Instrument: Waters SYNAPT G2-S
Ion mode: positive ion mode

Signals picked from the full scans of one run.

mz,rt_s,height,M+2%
761.576,725,3.9e2,-
841.725,725,3.8e2,-
738.578,725,3.6e2,-
681.577,725,3.0e2,-
884.715,725,3.0e2,-
495.352,726,5.4e2,-
903.734,726,4.0e2,-
820.627,726,3.9e2,-
698.591,726,3.6e2,-
787.613,726,3.2e2,-
517.332,726,3.0e2,-
649.480,728,9.8e2,-
832.683,728,8.0e2,-
633.506,728,7.3e2,-
747.551,728,6.0e2,-
804.654,728,5.9e2,-
857.705,728,5.8e2,-
895.706,728,5.7e2,-
834.752,728,5.6e2,-
919.715,728,5.1e2,-
837.770,728,4.8e2,-
667.456,728,4.8e2,-
844.677,728,4.8e2,-
870.660,728,4.5e2,-
783.724,728,4.5e2,-
806.724,728,4.2e2,-
177.113,728,4.2e2,-
898.730,728,4.0e2,-
816.711,728,3.8e2,-
872.728,728,3.7e2,-
792.706,728,3.7e2,-
855.742,728,3.7e2,-
458.274,728,3.4e2,-
859.701,728,3.4e2,-
656.493,728,3.3e2,-
445.268,728,3.2e2,-
807.568,728,3.2e2,-
635.494,728,3.1e2,-
771.568,728,3.1e2,-
921.715,728,3.0e2,-
751.570,729,1.1e3,-
816.656,729,4.7e2,-
752.572,729,4.1e2,-
526.430,729,3.4e2,-
628.548,729,3.1e2,-
789.633,730,7.9e2,-
801.699,730,5.0e2,-
439.192,730,4.0e2,-
870.748,730,4.0e2,-
144.983,730,3.7e2,-
874.794,730,3.3e2,-
601.434,731,5.9e2,-
550.343,731,5.3e2,-
351.141,731,3.9e2,-
778.573,732,1.2e3,-
556.405,732,8.4e2,-
806.566,732,6.7e2,-
745.538,732,4.1e2,-
784.573,732,4.0e2,-
650.483,732,3.7e2,-
891.677,732,3.1e2,-
124.087,733,8.2e2,-
565.392,733,7.7e2,-
719.521,733,7.5e2,-
258.279,733,5.7e2,-
850.776,733,5.4e2,-
842.669,733,4.0e2,-
756.551,733,3.9e2,-
871.182,733,3.3e2,-
871.654,733,3.3e2,-
850.252,733,3.1e2,-
388.394,733,3.1e2,-
775.616,734,5.5e2,-
787.625,734,4.5e2,-
856.694,734,4.4e2,-
682.517,734,4.1e2,-
250.178,734,4.1e2,-
187.145,734,3.9e2,-
804.661,734,3.7e2,-
773.661,734,3.5e2,-
747.585,734,3.4e2,-
859.715,734,3.1e2,-
311.294,735,3.5e2,-
656.583,735,3.1e2,-
744.541,735,3.1e2,-
539.387,736,8.2e2,-
523.412,736,6.6e2,-
703.544,736,5.2e2,-
677.474,736,4.2e2,-
706.502,736,3.8e2,-
818.725,736,3.4e2,-
462.292,737,5.2e2,-
793.598,737,4.5e2,-
853.725,737,3.9e2,-
821.627,737,3.7e2,-
483.220,737,3.6e2,-
488.395,737,3.6e2,-
824.776,738,6.3e2,-
870.737,738,4.7e2,-
677.509,738,4.7e2,-
689.481,739,9.7e2,-
770.562,739,6.0e2,-
811.756,739,5.7e2,-
747.559,739,4.7e2,-
782.607,739,4.3e2,-
787.582,739,3.4e2,-
536.165,740,2.4e3,35
831.676,740,8.7e2,-
779.579,740,6.8e2,-
577.335,740,6.0e2,-
719.529,740,5.8e2,-
281.052,740,5.6e2,-
811.762,740,4.1e2,-
350.254,740,3.4e2,-
820.555,740,3.2e2,-
839.709,740,3.1e2,-
843.673,741,5.0e2,-
731.578,741,4.0e2,-
862.783,741,3.9e2,-
830.664,741,3.8e2,-
675.519,741,3.5e2,-
594.454,741,3.2e2,-
778.582,742,6.0e2,-
682.508,742,5.7e2,-
827.705,742,5.1e2,-
759.561,742,3.5e2,-
865.682,742,3.0e2,-
733.544,744,1.0e3,-
717.508,744,1.0e3,-
841.670,744,9.2e2,-
516.426,744,8.6e2,-
803.651,744,8.2e2,-
869.697,744,7.7e2,-
844.689,744,7.7e2,-
808.738,744,7.1e2,-
361.365,744,6.9e2,-
897.731,744,6.6e2,-
768.705,744,6.0e2,-
783.600,744,5.8e2,-
701.534,744,5.6e2,-
830.677,744,5.4e2,-
696.577,744,5.3e2,-
813.695,744,5.1e2,-
801.635,744,5.0e2,-
533.310,744,5.0e2,-
395.206,744,4.6e2,-
821.742,744,4.4e2,-
797.739,744,4.4e2,-
827.625,744,4.4e2,-
795.727,744,4.3e2,-
792.706,744,3.9e2,-
526.431,744,3.8e2,-
661.539,744,3.8e2,-
577.446,744,3.7e2,-
538.488,744,3.7e2,-
761.572,744,3.7e2,-
133.064,744,3.6e2,-
748.550,744,3.6e2,-
823.751,744,3.5e2,-
893.698,744,3.4e2,-
842.719,744,3.4e2,-
718.564,744,3.4e2,-
313.185,744,3.3e2,-
830.728,744,3.2e2,-
891.667,745,5.6e2,-
871.730,745,5.2e2,-
703.549,745,5.0e2,-
663.458,745,3.9e2,-
240.235,745,3.0e2,-
847.661,745,3.0e2,-
835.755,745,3.0e2,-
774.544,746,1.3e3,73
688.484,746,1.1e3,-
476.407,746,5.0e2,-
720.524,746,4.0e2,-
874.784,746,3.7e2,-
351.101,746,3.5e2,-
921.740,746,3.4e2,-
771.553,746,3.0e2,-
733.536,747,7.1e2,-
745.542,747,5.0e2,-
500.909,747,4.5e2,-
864.675,747,4.2e2,-
689.530,747,3.5e2,-
839.288,747,3.2e2,-
738.578,748,5.8e2,-
898.778,748,5.1e2,-
717.563,748,4.3e2,-
712.607,748,3.5e2,-
577.518,748,3.1e2,-
876.811,748,3.0e2,-
365.135,749,5.2e2,-
776.532,749,4.7e2,-
870.708,749,4.4e2,-
644.498,749,3.4e2,-
195.122,749,3.4e2,-
875.782,749,3.1e2,-
733.518,750,5.9e2,-
789.646,750,5.6e2,-
831.665,750,4.4e2,-
908.701,750,3.8e2,-
729.561,750,3.8e2,-
512.414,750,3.7e2,-
700.566,750,3.4e2,-
815.605,750,3.0e2,-
845.705,751,7.7e2,-
914.677,751,4.4e2,-
1052.820,751,4.0e2,-
312.363,751,3.9e2,-
921.727,751,3.7e2,-
897.720,751,3.1e2,-
230.248,752,1.1e3,-
171.149,752,7.6e2,-
734.534,752,5.0e2,-
781.594,752,4.6e2,-
743.526,752,4.0e2,-
535.473,752,3.7e2,-
775.536,752,3.4e2,-
368.425,752,3.2e2,-
700.573,752,3.1e2,-
872.715,753,5.5e2,-
777.545,753,4.5e2,-
557.410,753,4.2e2,-
801.702,753,4.0e2,-
856.739,753,3.7e2,-
785.665,753,3.5e2,-
816.589,754,2.4e3,20
919.697,754,5.3e2,-
820.646,754,3.7e2,-
855.743,754,3.6e2,-
780.593,755,1.0e3,-
682.515,755,5.3e2,-
738.570,755,5.3e2,-
895.710,755,5.3e2,-
495.353,755,5.1e2,-
677.520,755,4.8e2,-
440.972,755,4.6e2,-
351.142,755,4.1e2,-
700.520,755,3.4e2,-
462.953,755,3.2e2,-
701.577,755,3.0e2,-
843.682,756,1.0e3,-
858.703,756,7.1e2,-
829.673,756,7.0e2,-
473.308,756,5.7e2,-
768.710,756,4.7e2,-
537.490,756,4.5e2,-
570.459,756,4.4e2,-
430.388,756,4.3e2,-
815.585,756,3.8e2,-
354.285,756,3.8e2,-
856.682,756,3.8e2,-
905.686,756,3.7e2,-
512.379,756,3.5e2,-
393.297,756,3.4e2,-
489.291,757,4.8e2,-
790.589,757,4.3e2,-
1084.808,757,3.8e2,-
833.692,757,3.0e2,-
610.184,757,3.0e2,-
489.286,758,6.0e2,-
823.759,758,5.8e2,-
857.714,758,5.5e2,-
814.602,758,5.3e2,-
801.693,758,5.0e2,-
728.605,758,3.5e2,-
828.711,758,3.5e2,-
896.720,758,3.3e2,-
273.167,758,3.2e2,-
658.504,758,3.1e2,-
512.416,758,3.0e2,-
594.369,758,3.0e2,-
817.666,760,1.4e3,-
824.769,760,1.3e3,-
850.789,760,1.1e3,-
815.657,760,1.1e3,-
796.737,760,1.1e3,-
820.736,760,8.3e2,-
871.717,760,8.0e2,-
789.641,760,7.9e2,-
844.693,760,7.6e2,-
593.418,760,6.7e2,-
919.708,760,6.6e2,-
566.391,760,6.4e2,-
327.252,760,6.3e2,-
849.770,760,6.3e2,-
1014.770,760,6.1e2,-
787.589,760,6.0e2,-
782.599,760,6.0e2,-
898.771,760,5.6e2,-
829.726,760,5.2e2,-
902.815,760,5.2e2,-
814.590,760,5.0e2,-
782.562,760,5.0e2,-
726.544,760,4.9e2,-
621.358,760,4.7e2,-
706.507,760,4.7e2,-
814.695,760,4.6e2,-
841.729,760,4.5e2,-
769.707,760,4.0e2,-
539.357,760,4.0e2,-
877.658,760,3.9e2,-
792.671,760,3.9e2,-
766.688,760,3.7e2,-
813.636,760,3.6e2,-
488.395,760,3.5e2,-
862.787,760,3.3e2,-
793.712,760,3.2e2,-
881.752,760,3.0e2,-
429.240,761,7.8e2,-
614.483,761,4.3e2,-
715.487,761,4.0e2,-
702.534,761,3.7e2,-
771.613,761,3.3e2,-
533.312,762,6.0e2,-
379.193,762,3.1e2,-
495.442,762,3.0e2,-
1040.791,763,7.4e2,34
462.290,763,5.2e2,-
831.692,763,5.1e2,-
900.801,763,4.4e2,-
870.745,763,4.2e2,-
835.757,763,3.5e2,-
230.140,763,3.4e2,-
357.212,764,7.4e2,-
522.601,764,6.0e2,-
402.357,764,4.6e2,-
827.640,764,4.3e2,-
217.105,764,4.1e2,-
719.527,764,3.6e2,-
833.240,764,3.5e2,-
693.526,764,3.4e2,-
663.461,764,3.2e2,-
738.624,764,3.1e2,-
1040.778,765,7.5e2,-
815.708,765,6.2e2,-
971.737,765,4.9e2,-
439.194,765,4.7e2,-
688.473,765,4.6e2,-
824.757,765,4.2e2,-
797.625,765,3.4e2,-
664.509,765,3.2e2,-
871.709,766,7.9e2,-
970.741,766,6.5e2,-
799.675,766,5.1e2,-
335.168,766,4.6e2,-
895.720,766,4.2e2,-
867.684,766,3.7e2,-
863.644,766,3.6e2,-
893.698,766,3.2e2,-
917.697,766,3.1e2,-
810.750,767,6.9e2,-
818.676,767,6.5e2,-
506.318,767,6.3e2,-
790.648,767,5.5e2,-
883.711,767,5.0e2,-
830.670,767,4.8e2,-
853.725,767,3.7e2,-
621.365,767,3.7e2,-
776.625,767,3.6e2,-
832.700,767,3.2e2,-
524.475,767,3.2e2,-
828.648,767,3.1e2,-
561.360,767,3.1e2,-
882.700,767,3.1e2,-
668.618,768,6.4e3,11
855.681,768,6.4e2,-
813.597,768,6.1e2,-
830.678,768,4.7e2,-
871.738,768,4.1e2,-
780.708,768,3.8e2,-
662.501,768,3.7e2,-
430.391,768,3.3e2,-
834.239,768,3.2e2,-
722.549,768,3.1e2,-
996.754,769,1.6e3,-
794.722,769,6.3e2,-
326.379,769,6.1e2,-
694.633,769,5.3e2,-
686.552,769,4.5e2,-
577.337,769,4.5e2,-
776.572,769,3.0e2,-
857.696,770,9.1e2,-
850.781,770,8.5e2,-
686.561,770,5.4e2,-
783.573,770,4.8e2,-
825.692,770,3.9e2,-
921.732,770,3.7e2,-
771.608,770,3.5e2,-
870.657,770,3.2e2,-
151.097,770,3.0e2,-
814.637,770,3.0e2,-
926.711,771,9.0e2,-
843.696,771,4.6e2,-
832.242,771,3.2e2,-
355.284,772,6.3e3,-
1075.837,772,3.7e3,22
1091.807,772,3.4e3,27
383.315,772,3.2e3,-
520.412,772,5.2e2,-
